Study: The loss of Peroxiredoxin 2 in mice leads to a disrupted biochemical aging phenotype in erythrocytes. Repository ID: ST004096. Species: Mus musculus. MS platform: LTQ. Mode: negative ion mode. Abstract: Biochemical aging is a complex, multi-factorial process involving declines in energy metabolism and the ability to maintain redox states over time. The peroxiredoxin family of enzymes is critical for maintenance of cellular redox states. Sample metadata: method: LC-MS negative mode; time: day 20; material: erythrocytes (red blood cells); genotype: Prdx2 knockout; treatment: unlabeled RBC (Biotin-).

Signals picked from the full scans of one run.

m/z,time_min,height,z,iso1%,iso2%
364.9,0.54,2.6e4,1,15,-
265.0,0.55,5.1e5,1,4,-
132.1,0.55,1.1e5,-,-,-
530.8,0.55,5.5e4,1,7,6
339.0,0.56,3.3e4,-,-,-
450.8,0.56,2.8e4,-,-,-
185.0,0.57,1.3e5,1,5,-
191.1,0.57,3.8e4,1,13,-
167.1,0.57,2.1e4,1,12,-
354.1,0.59,3.7e4,-,-,-
362.8,0.59,3.5e4,-,-,-
283.2,0.59,2.0e4,1,17,-
289.1,0.60,5.6e4,1,9,-
259.1,0.60,5.4e4,1,11,6
171.1,0.60,4.2e4,1,9,-
357.0,0.60,3.1e4,-,-,-
169.0,0.60,2.2e4,-,-,-
451.7,0.60,1.8e4,1,19,-
176.7,0.60,1.7e4,-,-,-
194.9,0.61,2.8e5,-,-,-
292.9,0.61,1.2e5,1,2,-
143.0,0.61,1.1e5,-,-,-
390.6,0.61,7.7e4,-,-,-
488.5,0.61,4.0e4,1,4,-
386.9,0.61,2.6e4,1,11,-
117.1,0.61,2.6e4,-,-,-
454.7,0.61,2.2e4,1,18,13
484.7,0.61,2.2e4,-,-,-
506.1,0.61,3.2e4,1,15,6
603.6,0.61,1.9e4,1,20,5
708.8,0.63,1.7e5,1,24,17
305.2,0.63,1.6e5,1,17,3
146.1,0.63,9.6e4,-,-,-
806.6,0.63,4.7e4,1,18,14
565.1,0.63,3.5e4,-,-,-
611.1,0.64,2.6e5,1,31,17
133.1,0.64,2.2e5,1,4,-
132.1,0.64,8.9e4,-,-,-
207.0,0.64,3.6e4,1,20,-
244.0,0.64,3.1e4,-,-,-
230.0,0.64,2.9e4,-,-,-
302.9,0.64,4.8e4,-,-,-
184.0,0.64,1.9e4,-,-,-
99.2,0.65,1.7e5,1,6,-
195.9,0.65,6.5e4,1,23,-
181.9,0.65,5.7e4,-,-,-
168.0,0.65,4.1e4,-,-,-
517.2,0.65,3.5e4,-,-,-
460.5,0.65,3.3e4,-,-,-
514.7,0.65,2.8e4,-,-,-
141.0,0.65,2.7e4,-,-,-
515.5,0.65,2.2e4,-,-,-
193.8,0.66,5.7e4,-,-,-
197.8,0.66,3.7e4,-,-,-
464.5,0.66,2.8e4,-,-,-
463.8,0.66,2.3e4,-,-,-
303.9,0.66,1.7e4,-,-,-
462.7,0.66,2.3e4,-,-,-
305.1,0.67,1.0e5,1,32,11
119.0,0.67,8.7e4,-,-,-
109.0,0.67,3.5e4,-,-,-
111.0,0.67,3.1e4,-,-,-
215.1,0.67,2.0e4,-,-,-
217.0,0.67,1.8e4,-,-,-
633.1,0.68,7.1e4,1,47,-
671.1,0.68,4.8e4,-,-,-
219.0,0.68,4.7e4,-,-,-
137.0,0.68,4.6e4,-,-,-
686.9,0.68,4.1e4,1,62,-
516.5,0.68,3.6e4,-,-,-
334.7,0.68,2.9e4,-,-,-
683.5,0.68,2.6e4,-,-,-
534.7,0.68,2.5e4,-,-,-
458.6,0.68,2.5e4,-,-,-
566.2,0.68,2.5e4,-,-,-
640.7,0.68,2.4e4,-,-,-
544.0,0.68,2.4e4,-,-,-
722.4,0.68,2.3e4,-,-,-
744.6,0.68,2.3e4,-,-,-
501.3,0.68,2.2e4,-,-,-
641.7,0.68,2.2e4,-,-,-
706.4,0.68,2.2e4,-,-,-
549.8,0.68,2.1e4,-,-,-
466.0,0.68,2.1e4,-,-,-
541.8,0.68,2.0e4,-,-,-
627.6,0.68,2.0e4,-,-,-
412.4,0.68,2.0e4,-,-,-
625.3,0.68,1.9e4,-,-,-
628.8,0.68,1.9e4,-,-,-
244.8,0.68,2.0e5,1,8,14
125.1,0.68,1.6e5,-,-,-
344.6,0.68,1.2e5,1,15,25
228.8,0.68,9.6e4,-,-,-
328.5,0.68,6.2e4,-,-,-
466.5,0.68,6.1e4,1,28,-
127.1,0.68,5.5e4,-,-,-
650.1,0.68,5.4e4,1,33,-
366.6,0.68,5.3e4,1,28,-
482.5,0.68,5.1e4,1,39,-
693.3,0.68,4.0e4,-,-,-
282.8,0.68,3.8e4,-,-,-
129.1,0.68,3.8e4,-,-,-
266.8,0.68,3.7e4,-,-,-
428.4,0.68,3.5e4,1,31,-
484.5,0.68,3.5e4,-,-,-
672.1,0.68,3.5e4,1,68,-
504.5,0.68,3.5e4,-,-,-
498.4,0.68,3.4e4,-,-,-
709.3,0.68,3.2e4,-,-,-
568.0,0.68,3.2e4,-,-,-
384.6,0.68,3.1e4,-,-,-
652.3,0.68,3.1e4,-,-,-
506.0,0.68,3.1e4,-,-,-
488.5,0.68,3.0e4,-,-,-
588.1,0.68,3.0e4,-,-,-
645.8,0.68,3.0e4,-,-,-
404.6,0.68,3.0e4,-,-,-
628.3,0.68,2.9e4,-,-,-
635.1,0.68,2.7e4,-,-,-
545.4,0.68,2.7e4,1,56,-
597.5,0.68,2.7e4,-,-,-
704.6,0.68,2.5e4,-,-,-
627.0,0.68,2.5e4,-,-,-
603.4,0.68,2.5e4,-,-,-
420.6,0.68,2.4e4,-,-,-
548.8,0.68,2.4e4,-,-,-
575.7,0.68,2.3e4,-,-,-
604.2,0.68,2.3e4,-,-,-
793.8,0.68,2.3e4,1,49,-
472.5,0.68,2.2e4,-,-,-
622.4,0.68,2.2e4,1,61,-
508.6,0.68,2.1e4,-,-,-
336.8,0.68,2.1e4,-,-,-
538.6,0.68,2.1e4,1,57,-
585.6,0.68,2.1e4,-,-,-
736.3,0.68,2.1e4,-,-,-
937.5,0.68,2.0e4,-,-,-
749.3,0.68,2.0e4,-,-,-
617.5,0.68,2.0e4,-,-,-
531.9,0.68,1.9e4,-,-,-
743.8,0.68,1.9e4,-,-,-
444.3,0.68,1.9e4,-,-,-
577.6,0.68,1.8e4,-,-,-
680.4,0.68,1.8e4,-,-,-
658.5,0.68,1.8e4,-,-,-
676.2,0.68,1.8e4,-,-,-
302.4,0.68,1.7e4,-,-,-
590.3,0.68,1.7e4,-,-,-
320.7,0.68,1.7e4,-,-,-
161.0,0.69,4.2e5,1,4,10
145.0,0.69,3.2e5,-,-,-
260.8,0.69,1.6e5,-,-,-
189.0,0.69,8.9e4,-,-,-
360.5,0.69,8.8e4,1,15,28
212.8,0.69,5.6e4,-,-,-
382.6,0.69,5.5e4,-,-,-
426.0,0.69,5.3e4,-,-,-
272.8,0.69,4.1e4,1,28,-
582.5,0.69,4.1e4,1,36,-
262.9,0.69,3.4e4,-,-,-
122.1,0.69,3.3e4,-,-,-
669.7,0.69,3.2e4,-,-,-
497.6,0.69,3.0e4,-,-,-
666.0,0.69,2.9e4,-,-,-
660.5,0.69,2.8e4,1,40,-
398.6,0.69,2.7e4,-,-,-
288.9,0.69,2.5e4,-,-,-
771.6,0.69,2.4e4,-,-,-
675.2,0.69,2.4e4,-,-,-
621.5,0.69,2.3e4,-,-,-
682.3,0.69,2.2e4,-,-,-
723.4,0.69,2.2e4,-,-,-
447.8,0.69,2.2e4,-,-,-
674.1,0.69,2.2e4,-,-,-
588.6,0.69,2.2e4,-,-,-
604.8,0.69,2.2e4,-,-,-
602.7,0.69,2.2e4,-,-,-
608.6,0.69,2.2e4,-,-,-
388.7,0.69,2.2e4,1,31,-
550.8,0.69,2.1e4,-,-,-
520.4,0.69,2.1e4,1,51,-
578.6,0.69,2.1e4,-,-,-
714.8,0.69,2.0e4,-,-,-
350.8,0.69,2.0e4,1,37,-
533.8,0.69,2.0e4,-,-,-
726.3,0.69,2.0e4,-,-,-
256.8,0.69,2.0e4,-,-,-
560.4,0.69,2.0e4,-,-,-
734.1,0.69,1.9e4,1,56,-
638.5,0.69,1.9e4,-,-,-
607.8,0.69,1.8e4,-,-,-
581.5,0.69,1.8e4,-,-,-
770.4,0.69,1.8e4,-,-,-
535.9,0.69,1.7e4,-,-,-
381.9,0.69,1.7e4,-,-,-
718.5,0.69,1.7e4,-,-,-
551.8,0.69,1.7e4,-,-,-
179.1,0.70,1.1e5,1,12,8
507.4,0.70,2.7e4,-,-,-
692.9,0.70,2.6e4,-,-,-
